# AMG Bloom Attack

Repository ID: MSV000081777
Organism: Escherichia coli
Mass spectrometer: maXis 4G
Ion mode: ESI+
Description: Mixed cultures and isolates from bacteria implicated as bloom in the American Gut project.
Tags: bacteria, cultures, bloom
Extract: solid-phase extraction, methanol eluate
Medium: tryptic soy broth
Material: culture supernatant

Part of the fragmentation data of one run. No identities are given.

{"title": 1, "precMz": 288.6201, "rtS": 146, "x": [83.0424, 86.0778, 95.0398, 110.0480, 111.0496, 116.0459, 117.0493, 138.0369, 161.0755, 178.0971, 223.1098, 224.1122, 251.0990, 252.1016], "rel_int": [3, 26, 3, 100, 6, 79, 4, 4, 6, 25, 39, 6, 44, 6]}

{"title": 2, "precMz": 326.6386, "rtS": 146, "x": [84.0261, 86.0777, 130.0226, 147.0459, 169.0986, 185.1268, 186.1295, 191.1078, 197.0882, 213.1163, 227.0560, 244.0792, 245.0818, 310.1489], "rel_int": [6, 29, 13, 21, 21, 44, 4, 4, 16, 20, 15, 100, 12, 13]}

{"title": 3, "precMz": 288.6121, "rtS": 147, "x": [86.0752, 95.0387, 110.0448, 111.0476, 116.0427, 117.0456, 138.0332, 161.0721, 178.0919, 206.0808, 223.1029, 224.1064, 251.0918, 252.0944], "rel_int": [24, 3, 100, 5, 73, 5, 4, 4, 24, 3, 41, 5, 46, 6]}

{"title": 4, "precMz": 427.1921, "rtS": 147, "x": [86.0752, 128.0768, 155.0451, 167.0785, 185.1219, 195.0676, 211.0952, 213.0738, 213.1095, 215.0890, 216.0917, 272.0974, 310.1403, 314.0985], "rel_int": [8, 11, 4, 3, 7, 14, 3, 8, 4, 100, 9, 9, 3, 4]}

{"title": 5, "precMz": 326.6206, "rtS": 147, "x": [86.0732, 116.0393, 128.0730, 130.0146, 147.0374, 169.0891, 185.1165, 197.0772, 213.0684, 213.1044, 227.0444, 244.0659, 245.0678, 310.1316], "rel_int": [40, 9, 36, 12, 24, 24, 46, 17, 10, 18, 16, 100, 13, 13]}

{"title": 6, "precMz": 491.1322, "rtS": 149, "x": [86.0683, 120.0418, 136.0321, 137.0352, 199.0455, 217.0654, 227.0327, 229.0826, 230.0852, 235.0703, 245.0511, 263.0562, 344.0739, 374.0540], "rel_int": [2, 3, 21, 2, 2, 2, 1, 100, 10, 10, 3, 7, 6, 2]}

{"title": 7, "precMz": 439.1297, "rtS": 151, "x": [86.0636, 98.0233, 116.0269, 120.0350, 126.0072, 183.0816, 211.0659, 212.0669, 229.0705, 230.0734, 324.1091, 326.0868, 327.0903, 439.1302], "rel_int": [23, 8, 3, 5, 5, 37, 66, 8, 76, 8, 4, 100, 14, 32]}

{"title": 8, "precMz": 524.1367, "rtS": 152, "x": [86.0614, 116.0240, 169.0661, 170.0682, 185.0913, 197.0500, 198.0536, 213.0751, 215.0538, 310.0903, 312.0684, 313.0712, 381.1350, 409.1190], "rel_int": [14, 26, 75, 8, 24, 95, 10, 24, 8, 39, 100, 15, 12, 30]}

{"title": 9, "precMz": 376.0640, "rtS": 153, "x": [86.0585, 116.0207, 120.0289, 121.0313, 132.0453, 183.0717, 217.0413, 218.0449, 229.0576, 230.0601, 233.0667, 245.0245, 246.0282, 376.0641], "rel_int": [5, 2, 34, 3, 2, 3, 21, 3, 100, 12, 2, 21, 3, 36]}

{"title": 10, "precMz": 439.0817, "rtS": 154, "x": [86.0541, 98.0121, 116.0142, 183.0616, 184.0633, 211.0427, 212.0452, 213.0553, 229.0447, 324.0730, 325.0757, 326.0515, 327.0552, 439.0815], "rel_int": [45, 4, 27, 49, 6, 100, 10, 10, 39, 61, 11, 37, 5, 91]}

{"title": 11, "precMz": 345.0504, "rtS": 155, "x": [86.0527, 110.0159, 116.0124, 137.9972, 165.9778, 178.0452, 183.0586, 217.0423, 223.0448, 229.0409, 230.0437, 234.0070, 251.0262, 252.0288], "rel_int": [29, 100, 37, 9, 8, 36, 8, 9, 60, 67, 8, 8, 94, 13]}

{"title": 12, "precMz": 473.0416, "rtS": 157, "x": [86.0530, 120.0202, 183.0575, 211.0394, 217.0262, 218.0277, 229.0411, 230.0433, 245.0068, 246.0096, 263.0078, 342.0122, 376.0366, 473.0427], "rel_int": [2, 7, 3, 1, 15, 2, 100, 11, 12, 2, 2, 2, 7, 9]}

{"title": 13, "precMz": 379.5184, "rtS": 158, "x": [84.0010, 102.0032, 118.0266, 120.0196, 143.0462, 171.0270, 183.0209, 199.0078, 217.0245, 226.9894, 229.0007, 245.0060, 268.0315, 344.0099], "rel_int": [21, 51, 100, 29, 65, 35, 19, 24, 91, 62, 31, 77, 47, 86]}

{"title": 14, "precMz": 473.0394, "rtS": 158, "x": [86.0519, 116.0116, 120.0206, 183.0578, 197.0304, 211.0386, 217.0238, 219.0408, 229.0398, 230.0437, 245.0050, 263.0094, 376.0357, 473.0403], "rel_int": [13, 10, 15, 6, 5, 5, 13, 3, 100, 8, 10, 6, 13, 8]}

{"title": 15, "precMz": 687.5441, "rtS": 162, "x": [86.1220, 120.1171, 157.1429, 167.1323, 185.1481, 189.1446, 212.1685, 217.1488, 229.2244, 230.2292, 288.2066, 440.3866, 534.3795, 685.5767], "rel_int": [7, 12, 9, 15, 10, 10, 11, 22, 100, 14, 10, 23, 9, 53]}

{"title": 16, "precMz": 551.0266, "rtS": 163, "x": [116.1192, 136.1328, 155.1475, 183.2260, 213.1774, 217.2264, 229.2492, 230.2109, 231.1982, 235.2440, 245.2309, 263.2504, 337.3656, 365.3738], "rel_int": [7, 36, 17, 16, 10, 18, 6, 100, 14, 19, 12, 12, 14, 20]}

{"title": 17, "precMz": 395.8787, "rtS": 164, "x": [116.1203, 120.1303, 136.1324, 145.1376, 156.1456, 157.1418, 168.1534, 178.1611, 203.1665, 217.1903, 217.2247, 229.1927, 229.2514, 394.3416], "rel_int": [24, 50, 67, 71, 44, 40, 36, 26, 38, 100, 36, 77, 54, 30]}

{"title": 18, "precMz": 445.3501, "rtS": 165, "x": [120.1078, 127.1154, 136.1072, 155.1184, 217.1848, 229.2091, 235.1994, 236.2030, 245.1856, 263.2012, 286.2432, 383.3200, 384.3224, 399.2982], "rel_int": [10, 9, 100, 16, 22, 55, 53, 8, 19, 18, 15, 57, 11, 29]}

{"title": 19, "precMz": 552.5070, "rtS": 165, "x": [86.1158, 183.1917, 184.1937, 211.1940, 212.1971, 229.2088, 230.1683, 230.2123, 324.3047, 325.3064, 342.3189, 421.3790, 439.3952, 552.5063], "rel_int": [16, 27, 3, 29, 4, 100, 6, 11, 29, 4, 13, 3, 9, 92]}

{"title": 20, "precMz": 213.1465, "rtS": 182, "x": [84.0786, 86.0953, 87.0932, 125.1339, 131.0516, 166.0844, 167.1283, 169.0842, 170.0796, 185.1630, 195.0488, 213.1465], "rel_int": [2, 4, 2, 3, 1, 1, 2, 2, 2, 2, 1, 100]}

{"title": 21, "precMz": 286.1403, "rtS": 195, "x": [110.0733, 115.0512, 140.0471, 167.0632, 168.0620, 170.0702, 183.1013, 185.0715, 188.0636, 223.1509, 251.1482, 284.0962, 284.2314, 286.1445], "rel_int": [31, 15, 20, 25, 30, 16, 19, 27, 21, 35, 28, 17, 16, 100]}

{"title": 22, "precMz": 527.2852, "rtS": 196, "x": [86.0948, 144.0799, 145.0621, 172.0740, 185.0477, 200.0697, 201.0733, 229.1538, 230.1571, 262.1007, 271.1439, 272.1469, 299.1383, 300.1408], "rel_int": [2, 2, 3, 10, 3, 100, 12, 21, 2, 2, 35, 5, 44, 7]}

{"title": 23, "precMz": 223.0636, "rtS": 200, "x": [110.0618, 151.0230, 169.0365, 178.1176, 178.9485, 191.0018, 192.9965, 196.1213, 196.9765, 205.0100, 207.0293, 209.0103, 219.0843, 223.0649], "rel_int": [15, 16, 12, 12, 17, 14, 29, 22, 42, 13, 20, 100, 14, 97]}

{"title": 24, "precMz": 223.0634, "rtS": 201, "x": [123.0779, 144.9595, 147.9865, 150.1058, 155.0343, 191.0013, 192.9938, 195.9984, 199.0589, 207.0310, 209.0040, 210.0121, 215.0294, 223.0622], "rel_int": [16, 14, 15, 18, 12, 52, 15, 14, 15, 12, 57, 27, 20, 100]}

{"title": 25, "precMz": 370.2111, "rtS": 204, "x": [86.0959, 160.0485, 178.0610, 179.0647, 183.1485, 188.0449, 206.0561, 211.1444, 229.1549, 230.1558, 273.1350, 274.1373, 301.1298, 302.1352], "rel_int": [12, 8, 44, 4, 18, 9, 33, 13, 69, 9, 100, 12, 86, 14]}

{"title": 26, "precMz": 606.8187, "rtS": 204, "x": [133.0631, 136.0761, 155.0814, 183.1467, 227.1022, 230.1138, 231.1188, 265.1536, 281.1864, 344.1790, 351.2135, 365.2215, 379.2020, 583.3192], "rel_int": [17, 63, 20, 28, 24, 100, 22, 18, 23, 35, 27, 18, 19, 25]}

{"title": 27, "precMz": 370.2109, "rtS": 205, "x": [86.0952, 160.0503, 178.0603, 183.1485, 188.0463, 206.0563, 211.1434, 229.1548, 230.1557, 242.1385, 273.1348, 274.1387, 301.1296, 302.1327], "rel_int": [17, 10, 42, 16, 8, 29, 5, 86, 12, 4, 100, 19, 79, 15]}

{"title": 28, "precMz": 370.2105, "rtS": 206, "x": [86.0946, 160.0502, 178.0609, 183.1489, 184.1527, 206.0546, 211.1422, 229.1554, 230.1601, 242.1372, 273.1338, 274.1352, 301.1311, 302.1332], "rel_int": [14, 11, 42, 15, 4, 34, 10, 70, 8, 3, 100, 12, 77, 15]}

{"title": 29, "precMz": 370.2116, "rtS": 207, "x": [86.0926, 178.0605, 183.1494, 186.1017, 188.0447, 206.0573, 211.1410, 229.1539, 269.1360, 270.1398, 273.1344, 274.1384, 301.1306, 302.1335], "rel_int": [11, 46, 14, 6, 8, 28, 13, 69, 6, 8, 100, 9, 77, 20]}

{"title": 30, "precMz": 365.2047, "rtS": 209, "x": [94.0244, 103.0558, 120.0467, 120.0861, 131.0514, 148.0757, 149.0747, 229.0852, 242.0806, 243.0834, 252.1220, 266.1380, 363.1727, 365.2055], "rel_int": [3, 6, 3, 3, 4, 72, 8, 3, 32, 3, 5, 9, 44, 100]}

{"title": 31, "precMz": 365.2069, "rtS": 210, "x": [130.0650, 148.0735, 166.0702, 187.0317, 223.1438, 242.0816, 267.1408, 268.1355, 274.1188, 277.7940, 317.1839, 337.2199, 349.6534, 365.2058], "rel_int": [11, 15, 12, 11, 13, 15, 9, 10, 9, 11, 10, 14, 15, 100]}

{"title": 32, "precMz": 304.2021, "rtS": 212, "x": [136.0616, 148.0490, 162.0996, 168.0508, 177.0886, 190.0955, 191.0945, 208.1438, 218.0949, 219.1003, 248.1400, 249.1438, 275.1638, 304.2028], "rel_int": [3, 3, 5, 2, 5, 7, 3, 3, 11, 9, 33, 6, 6, 100]}

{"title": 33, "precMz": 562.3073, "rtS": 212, "x": [118.0851, 120.0830, 193.1718, 199.1051, 217.1329, 221.1663, 227.1032, 249.1594, 292.1637, 295.1649, 312.1923, 342.1899, 344.1818, 511.2976], "rel_int": [35, 24, 27, 25, 41, 33, 45, 100, 25, 36, 29, 20, 61, 25]}

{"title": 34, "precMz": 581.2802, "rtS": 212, "x": [116.0751, 120.0793, 211.1446, 229.1514, 249.1709, 290.1208, 348.0926, 396.1981, 453.2305, 476.2940, 531.7458, 532.2468, 532.7362, 581.2808], "rel_int": [11, 19, 13, 21, 16, 12, 12, 11, 11, 12, 24, 15, 19, 100]}

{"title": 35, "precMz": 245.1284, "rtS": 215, "x": [98.0643, 120.0778, 124.0946, 154.0715, 154.0868, 165.0703, 181.1044, 189.0701, 205.0794, 218.1366, 226.1748, 227.1235, 237.1555, 245.1304], "rel_int": [8, 49, 9, 9, 11, 9, 12, 9, 11, 11, 10, 9, 13, 100]}

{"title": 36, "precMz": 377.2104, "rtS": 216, "x": [86.0945, 120.0786, 121.0802, 148.0762, 166.0856, 184.1345, 192.0783, 202.0589, 229.1508, 287.1490, 288.1553, 315.1479, 331.1105, 377.2154], "rel_int": [11, 100, 9, 25, 63, 8, 15, 8, 20, 17, 10, 22, 7, 35]}

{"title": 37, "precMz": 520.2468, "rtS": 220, "x": [86.0960, 136.0743, 221.1679, 229.1568, 249.1602, 326.1014, 358.1366, 414.6937, 463.7031, 464.2088, 464.7110, 465.2075, 485.2389, 520.2456], "rel_int": [4, 5, 3, 5, 12, 5, 3, 3, 43, 20, 6, 4, 4, 100]}

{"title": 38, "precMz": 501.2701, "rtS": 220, "x": [86.0960, 91.0513, 119.0468, 127.0837, 136.0750, 137.0771, 217.1300, 229.1552, 245.1316, 291.1723, 375.1941, 383.2298, 384.2353, 399.1995], "rel_int": [7, 6, 5, 10, 100, 16, 5, 28, 9, 5, 9, 29, 7, 15]}

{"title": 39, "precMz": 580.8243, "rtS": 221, "x": [120.0829, 123.0933, 179.1532, 207.1493, 208.1557, 227.1038, 230.1141, 235.1442, 236.1473, 245.1249, 324.1671, 342.1735, 344.1770, 345.1938], "rel_int": [25, 8, 19, 53, 10, 12, 7, 100, 17, 9, 8, 12, 19, 13]}

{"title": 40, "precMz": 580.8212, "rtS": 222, "x": [118.0875, 179.1529, 180.1582, 207.1496, 227.1041, 235.1444, 236.1459, 245.1234, 247.1258, 342.1784, 344.1827, 345.1902, 346.2328, 579.2865], "rel_int": [6, 11, 6, 27, 13, 100, 16, 7, 6, 10, 38, 14, 6, 5]}

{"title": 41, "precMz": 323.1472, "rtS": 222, "x": [98.9834, 130.0487, 158.0719, 195.1508, 207.0523, 244.1286, 251.1032, 289.0942, 294.1318, 296.0801, 302.1754, 303.1306, 321.1672, 323.1468], "rel_int": [13, 8, 7, 6, 6, 8, 6, 8, 7, 6, 7, 7, 7, 100]}

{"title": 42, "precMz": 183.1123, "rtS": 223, "x": [98.0576, 98.9840, 116.9549, 122.0771, 127.1202, 139.0785, 140.0650, 153.0892, 155.1150, 156.1264, 159.9711, 164.0714, 181.1002, 183.1137], "rel_int": [19, 23, 19, 18, 16, 19, 21, 15, 68, 23, 56, 37, 17, 100]}

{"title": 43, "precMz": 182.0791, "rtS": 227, "x": [81.0423, 96.0401, 105.0328, 127.1196, 128.9452, 153.1044, 153.1331, 155.1161, 156.0642, 159.9667, 164.0689, 165.1009, 167.0868, 182.0804], "rel_int": [7, 8, 20, 23, 7, 7, 21, 29, 9, 12, 23, 8, 7, 100]}

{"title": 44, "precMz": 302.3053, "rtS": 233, "x": [88.0744, 106.0891, 113.0569, 116.0709, 134.0793, 173.1016, 178.0815, 230.1394, 240.1198, 245.0945, 258.2459, 270.0789, 284.0644, 302.3062], "rel_int": [15, 8, 10, 9, 9, 9, 9, 8, 9, 15, 8, 12, 13, 100]}

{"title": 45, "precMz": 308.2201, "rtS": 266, "x": [86.0902, 104.0537, 125.0718, 195.1092, 196.1213, 203.0923, 231.0420, 239.1118, 252.0861, 279.1963, 286.9355, 288.9386, 305.1119, 308.2206], "rel_int": [9, 7, 7, 7, 5, 8, 8, 5, 9, 5, 6, 7, 5, 100]}

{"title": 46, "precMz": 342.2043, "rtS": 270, "x": [84.0793, 140.1350, 144.1303, 149.0405, 176.0000, 197.1466, 243.1209, 259.1497, 273.9695, 289.1110, 294.9696, 317.0970, 318.1060, 324.9188], "rel_int": [61, 51, 71, 53, 49, 84, 78, 84, 69, 63, 53, 100, 61, 51]}

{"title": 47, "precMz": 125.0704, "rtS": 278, "x": [116.9620, 117.9612, 121.0383, 125.0679], "rel_int": [8, 8, 9, 100]}

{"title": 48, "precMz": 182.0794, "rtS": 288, "x": [83.9762, 105.0615, 123.0395, 140.0749, 145.1065, 153.1003, 153.1357, 155.0479, 155.1170, 156.0577, 164.0633, 165.1017, 169.0588, 182.0812], "rel_int": [6, 6, 6, 7, 8, 6, 7, 11, 12, 7, 8, 10, 16, 100]}

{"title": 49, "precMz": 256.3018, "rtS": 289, "x": [83.0475, 83.0872, 113.0695, 146.9963, 167.0247, 169.1322, 185.0272, 195.1053, 210.8833, 229.0620, 237.0766, 243.1268, 250.9411, 256.2982], "rel_int": [6, 7, 7, 6, 6, 5, 8, 7, 6, 6, 6, 6, 7, 100]}

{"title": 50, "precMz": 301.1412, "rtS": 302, "x": [98.0617, 127.1198, 161.0145, 216.8522, 235.0889, 245.1713, 258.2201, 258.2576, 265.0667, 274.0038, 277.7981, 278.1107, 299.0611, 301.1440], "rel_int": [10, 6, 6, 7, 9, 7, 6, 17, 9, 6, 9, 8, 7, 100]}

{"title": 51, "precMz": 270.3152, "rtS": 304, "x": [85.1007, 116.0009, 119.0287, 125.0953, 127.1471, 135.0053, 157.0255, 169.0606, 170.0492, 184.9847, 185.1032, 248.1253, 258.1235, 270.3169], "rel_int": [4, 3, 3, 3, 4, 3, 3, 6, 5, 3, 3, 5, 3, 100]}

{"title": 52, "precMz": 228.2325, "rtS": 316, "x": [134.9951, 139.0926, 151.1456, 162.9045, 169.0846, 181.0989, 182.0934, 182.1562, 185.1196, 195.1104, 205.8480, 206.9727, 211.1097, 228.2331], "rel_int": [6, 11, 7, 8, 6, 36, 10, 10, 10, 14, 15, 8, 12, 100]}

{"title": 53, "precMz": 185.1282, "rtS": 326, "x": [86.0959, 112.1150, 116.0498, 126.9669, 128.0603, 132.9619, 142.0532, 157.1391, 161.0708, 162.0064, 162.0761, 171.9707, 181.9517, 185.1249], "rel_int": [26, 23, 17, 24, 26, 23, 20, 21, 27, 17, 17, 17, 18, 100]}

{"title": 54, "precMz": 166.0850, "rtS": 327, "x": [83.0817, 84.9576, 85.0730, 120.0475, 120.0787, 121.0795, 124.0619, 125.0923, 139.1240, 143.9955, 149.0593, 162.0072, 164.0732, 166.0876], "rel_int": [7, 34, 11, 12, 100, 8, 6, 6, 17, 8, 8, 19, 6, 60]}

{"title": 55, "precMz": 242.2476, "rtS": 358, "x": [83.0848, 86.1004, 98.0544, 125.0362, 132.0899, 139.1101, 154.0731, 185.0525, 221.1526, 225.1621, 229.1029, 236.9205, 240.0301, 242.2475], "rel_int": [8, 6, 5, 6, 6, 5, 10, 7, 6, 20, 6, 5, 6, 100]}

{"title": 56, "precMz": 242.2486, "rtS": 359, "x": [85.0351, 85.0780, 127.0508, 152.0611, 170.0611, 181.0929, 182.1323, 198.1525, 211.9859, 215.1223, 220.0236, 227.1383, 233.0323, 242.2492], "rel_int": [7, 7, 8, 10, 11, 16, 7, 10, 9, 11, 7, 10, 7, 100]}

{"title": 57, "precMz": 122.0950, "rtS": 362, "x": [98.0109, 105.0696, 110.0206, 118.9415, 122.0931], "rel_int": [8, 100, 13, 5, 21]}

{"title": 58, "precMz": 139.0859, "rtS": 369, "x": [85.0735, 109.0729, 116.9698, 118.9659, 121.0450, 121.0765, 122.0773, 131.9391, 133.9733, 139.0874], "rel_int": [9, 33, 9, 9, 11, 25, 9, 6, 10, 100]}

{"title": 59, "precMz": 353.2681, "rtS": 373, "x": [107.0477, 125.0674, 135.0842, 154.1691, 162.0891, 181.1667, 253.2788, 295.2842, 313.2928, 331.3047, 350.3108, 351.2634, 351.3152, 353.2629], "rel_int": [12, 11, 11, 11, 10, 10, 11, 18, 16, 21, 12, 10, 10, 100]}

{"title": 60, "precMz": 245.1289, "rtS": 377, "x": [84.9612, 98.0573, 112.0267, 120.0764, 124.0861, 144.9832, 153.0663, 186.1178, 194.9300, 200.1356, 221.1542, 224.1590, 243.1148, 245.1293], "rel_int": [10, 9, 11, 55, 23, 11, 11, 10, 11, 10, 9, 15, 10, 100]}

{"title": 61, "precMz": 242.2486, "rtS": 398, "x": [84.0789, 85.0852, 114.0372, 120.0804, 137.1146, 141.0666, 153.0691, 171.1121, 178.9931, 202.8812, 211.1002, 215.1158, 224.2403, 242.2487], "rel_int": [3, 2, 2, 11, 3, 2, 3, 2, 3, 3, 2, 2, 2, 100]}

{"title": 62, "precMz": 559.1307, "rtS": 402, "x": [162.9090, 209.0098, 225.0545, 226.0507, 227.0389, 250.9897, 298.0753, 299.0771, 301.2082, 355.0703, 357.0656, 373.0888, 375.0824, 559.1301], "rel_int": [3, 4, 5, 3, 5, 4, 3, 3, 3, 4, 6, 4, 3, 100]}

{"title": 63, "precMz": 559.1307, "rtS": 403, "x": [181.0914, 185.0998, 211.0094, 225.0248, 225.0574, 244.0143, 284.9934, 357.0713, 360.1935, 360.2238, 371.1433, 373.1056, 554.2419, 559.1331], "rel_int": [8, 8, 8, 10, 14, 8, 8, 12, 8, 11, 10, 15, 8, 100]}

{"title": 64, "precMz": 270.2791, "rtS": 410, "x": [86.0917, 103.0580, 113.1145, 155.1447, 181.1189, 186.9402, 187.9843, 207.1723, 208.1151, 211.0350, 211.1463, 270.2780], "rel_int": [3, 2, 4, 4, 2, 3, 2, 4, 2, 1, 5, 100]}

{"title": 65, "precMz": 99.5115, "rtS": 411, "x": [78.9998, 88.0046, 97.0104], "rel_int": [24, 97, 100]}

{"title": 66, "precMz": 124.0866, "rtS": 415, "x": [79.0506, 106.0667, 116.9695, 124.0838], "rel_int": [5, 7, 11, 100]}

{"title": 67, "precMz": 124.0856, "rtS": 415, "x": [106.0710, 107.0586, 115.9618, 124.0860], "rel_int": [13, 8, 4, 100]}

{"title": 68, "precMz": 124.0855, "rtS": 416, "x": [79.0505, 97.0745, 116.9713, 124.0864], "rel_int": [7, 4, 9, 100]}

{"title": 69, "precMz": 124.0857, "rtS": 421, "x": [79.0522, 107.0646, 124.0858], "rel_int": [12, 12, 100]}

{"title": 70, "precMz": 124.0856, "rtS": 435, "x": [84.9466, 115.9617, 124.0861], "rel_int": [9, 5, 100]}

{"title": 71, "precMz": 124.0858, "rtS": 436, "x": [83.0594, 124.0865], "rel_int": [9, 100]}

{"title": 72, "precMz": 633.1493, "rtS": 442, "x": [223.0588, 224.0643, 225.0441, 226.0309, 227.0425, 228.0449, 266.9992, 299.0893, 356.0717, 371.1054, 372.1025, 373.1006, 374.1036, 633.1491], "rel_int": [5, 4, 7, 3, 4, 4, 3, 4, 6, 3, 4, 5, 6, 100]}

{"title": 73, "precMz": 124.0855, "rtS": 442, "x": [79.0526, 92.9472, 124.0855], "rel_int": [5, 6, 100]}

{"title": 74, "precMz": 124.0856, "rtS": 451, "x": [83.0570, 106.0709, 107.0749, 116.9533, 124.0865], "rel_int": [4, 12, 4, 3, 100]}

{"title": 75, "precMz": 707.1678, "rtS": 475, "x": [223.0662, 225.0423, 226.0499, 285.0120, 299.0582, 300.0668, 356.0706, 357.0621, 371.1046, 373.0976, 430.0936, 447.1165, 448.1192, 707.1697], "rel_int": [3, 6, 3, 5, 5, 4, 3, 5, 7, 7, 3, 4, 3, 100]}

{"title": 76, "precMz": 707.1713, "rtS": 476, "x": [75.0457, 91.0527, 160.9830, 208.0328, 223.0640, 225.0389, 251.1215, 299.0565, 372.0945, 442.7672, 445.9706, 447.1196, 494.9541, 707.1704], "rel_int": [6, 6, 8, 6, 7, 9, 6, 9, 8, 6, 8, 7, 9, 100]}

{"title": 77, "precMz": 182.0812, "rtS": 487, "x": [85.0742, 98.9816, 105.0409, 115.9634, 131.1057, 132.0460, 134.0543, 153.1449, 155.1166, 155.9790, 158.9559, 164.0701, 165.0780, 182.0776], "rel_int": [11, 10, 8, 8, 12, 8, 9, 8, 11, 12, 11, 38, 11, 100]}

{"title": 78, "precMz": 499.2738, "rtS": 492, "x": [107.9564, 127.0911, 157.1450, 159.9675, 162.9897, 200.8653, 237.0856, 249.0665, 286.8217, 296.8316, 488.3575, 496.8186, 497.2776, 499.2773], "rel_int": [8, 8, 7, 7, 8, 9, 7, 9, 11, 12, 8, 8, 8, 100]}

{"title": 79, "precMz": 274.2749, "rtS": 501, "x": [88.0763, 98.9593, 106.0844, 111.0828, 130.0552, 161.0845, 166.1027, 211.1201, 256.0900, 274.2765], "rel_int": [11, 9, 38, 12, 13, 13, 6, 13, 9, 100]}

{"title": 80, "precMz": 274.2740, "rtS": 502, "x": [82.9368, 84.0828, 88.0763, 106.0821, 107.0856, 124.0884, 125.0823, 148.0795, 156.0577, 158.9555, 173.1308, 215.0505, 216.1239, 274.2751], "rel_int": [11, 11, 15, 11, 12, 10, 9, 15, 9, 10, 11, 12, 8, 100]}

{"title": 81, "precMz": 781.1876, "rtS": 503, "x": [223.0621, 225.0416, 225.0637, 299.0665, 300.0625, 301.0546, 357.0685, 371.1021, 372.1034, 373.0942, 431.0826, 445.1130, 447.1140, 781.1868], "rel_int": [6, 5, 5, 12, 11, 6, 5, 13, 13, 8, 5, 5, 7, 100]}

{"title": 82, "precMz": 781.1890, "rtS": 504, "x": [223.0657, 225.0433, 285.0117, 297.0850, 299.0623, 300.0620, 355.0711, 357.0684, 371.1006, 372.1020, 373.1010, 431.0893, 446.1237, 781.1863], "rel_int": [13, 10, 8, 8, 10, 7, 15, 9, 24, 16, 16, 9, 7, 100]}

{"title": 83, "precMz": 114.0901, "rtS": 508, "x": [86.0968, 92.9341, 114.0897], "rel_int": [12, 4, 100]}

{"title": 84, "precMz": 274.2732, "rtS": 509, "x": [85.0922, 86.1024, 88.0747, 102.0908, 155.0496, 168.1012, 232.1658, 255.1189, 255.2467, 274.2751], "rel_int": [5, 6, 17, 10, 7, 11, 8, 6, 7, 100]}

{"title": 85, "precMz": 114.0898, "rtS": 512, "x": [74.9370, 99.9930, 107.0107, 110.9572, 114.0904], "rel_int": [7, 11, 7, 5, 100]}

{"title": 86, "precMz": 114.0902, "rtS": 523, "x": [74.9405, 79.0844, 97.0088, 97.0442, 102.9430, 114.0913], "rel_int": [11, 4, 6, 7, 5, 100]}

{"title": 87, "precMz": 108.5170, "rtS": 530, "x": [97.0117, 97.5252, 100.5042, 108.5176], "rel_int": [40, 60, 50, 100]}

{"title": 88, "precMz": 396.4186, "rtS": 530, "x": [85.0993, 155.0422, 158.9590, 172.1698, 214.2162, 228.2326, 233.1286, 270.2851, 284.2993, 351.1050, 379.3139, 394.2688, 394.4615, 396.4216], "rel_int": [2, 2, 2, 11, 2, 2, 3, 3, 5, 2, 2, 2, 2, 100]}

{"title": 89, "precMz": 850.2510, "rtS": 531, "x": [223.0672, 225.0442, 266.9972, 285.0122, 297.0826, 299.0609, 300.0575, 355.0701, 356.0641, 359.0275, 371.1016, 429.0852, 445.1179, 446.1187], "rel_int": [26, 31, 25, 40, 25, 71, 22, 79, 24, 30, 100, 30, 49, 23]}

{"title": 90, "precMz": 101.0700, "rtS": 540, "x": [100.0151, 100.0753, 101.0020, 101.0695], "rel_int": [8, 17, 5, 100]}

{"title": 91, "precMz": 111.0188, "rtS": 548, "x": [78.9975, 83.9926, 88.0057, 89.0031, 97.0085, 98.0064, 99.0080, 100.0126, 101.0094, 105.9921, 106.0137, 107.0137, 109.0151], "rel_int": [23, 6, 13, 19, 100, 49, 9, 18, 9, 8, 29, 8, 12]}
